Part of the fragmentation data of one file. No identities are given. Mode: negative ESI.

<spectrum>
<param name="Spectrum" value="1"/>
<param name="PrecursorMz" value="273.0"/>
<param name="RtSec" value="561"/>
<peak_list>
  <peak mz="115.0" i="5"/>
  <peak mz="158.9" i="100"/>
  <peak mz="198.9" i="2"/>
  <peak mz="228.9" i="29"/>
</peak_list>
</spectrum>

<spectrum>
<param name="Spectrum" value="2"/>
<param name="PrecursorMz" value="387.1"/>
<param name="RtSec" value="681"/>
<peak_list>
  <peak mz="341.1" i="100"/>
</peak_list>
</spectrum>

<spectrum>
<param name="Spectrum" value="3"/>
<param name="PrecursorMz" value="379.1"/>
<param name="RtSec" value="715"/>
<peak_list>
  <peak mz="217.0" i="8"/>
  <peak mz="341.2" i="100"/>
  <peak mz="343.2" i="10"/>
</peak_list>
</spectrum>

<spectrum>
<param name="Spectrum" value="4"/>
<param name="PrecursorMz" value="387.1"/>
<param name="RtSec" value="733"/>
<peak_list>
  <peak mz="341.1" i="100"/>
</peak_list>
</spectrum>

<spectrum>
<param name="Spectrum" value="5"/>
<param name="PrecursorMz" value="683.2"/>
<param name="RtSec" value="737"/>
<peak_list>
  <peak mz="341.1" i="100"/>
</peak_list>
</spectrum>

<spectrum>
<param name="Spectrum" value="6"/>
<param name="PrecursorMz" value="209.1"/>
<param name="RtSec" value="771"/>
<peak_list>
  <peak mz="84.9" i="11"/>
  <peak mz="87.0" i="13"/>
  <peak mz="88.9" i="2"/>
  <peak mz="97.0" i="2"/>
  <peak mz="98.9" i="8"/>
  <peak mz="110.9" i="13"/>
  <peak mz="115.0" i="4"/>
  <peak mz="129.0" i="100"/>
  <peak mz="141.0" i="8"/>
  <peak mz="158.9" i="47"/>
  <peak mz="191.1" i="8"/>
</peak_list>
</spectrum>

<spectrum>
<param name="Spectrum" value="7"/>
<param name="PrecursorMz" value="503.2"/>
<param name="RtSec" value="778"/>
<peak_list>
  <peak mz="179.0" i="4"/>
  <peak mz="341.1" i="100"/>
</peak_list>
</spectrum>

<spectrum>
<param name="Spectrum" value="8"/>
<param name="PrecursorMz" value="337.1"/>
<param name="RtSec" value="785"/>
<peak_list>
  <peak mz="277.0" i="100"/>
</peak_list>
</spectrum>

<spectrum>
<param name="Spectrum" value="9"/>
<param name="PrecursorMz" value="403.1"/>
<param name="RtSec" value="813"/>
<peak_list>
  <peak mz="143.0" i="3"/>
  <peak mz="151.0" i="3"/>
  <peak mz="158.9" i="4"/>
  <peak mz="160.9" i="55"/>
  <peak mz="193.0" i="5"/>
  <peak mz="271.0" i="100"/>
  <peak mz="293.1" i="3"/>
</peak_list>
</spectrum>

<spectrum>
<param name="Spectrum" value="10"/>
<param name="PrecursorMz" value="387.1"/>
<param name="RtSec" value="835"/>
<peak_list>
  <peak mz="341.1" i="100"/>
</peak_list>
</spectrum>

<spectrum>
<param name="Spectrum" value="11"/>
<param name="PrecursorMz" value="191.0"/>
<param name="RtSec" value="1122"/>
<peak_list>
  <peak mz="111.0" i="100"/>
  <peak mz="172.9" i="22"/>
</peak_list>
</spectrum>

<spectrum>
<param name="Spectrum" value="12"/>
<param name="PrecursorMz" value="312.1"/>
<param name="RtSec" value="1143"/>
<peak_list>
  <peak mz="134.1" i="57"/>
  <peak mz="266.0" i="100"/>
</peak_list>
</spectrum>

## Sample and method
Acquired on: LTQ-FT
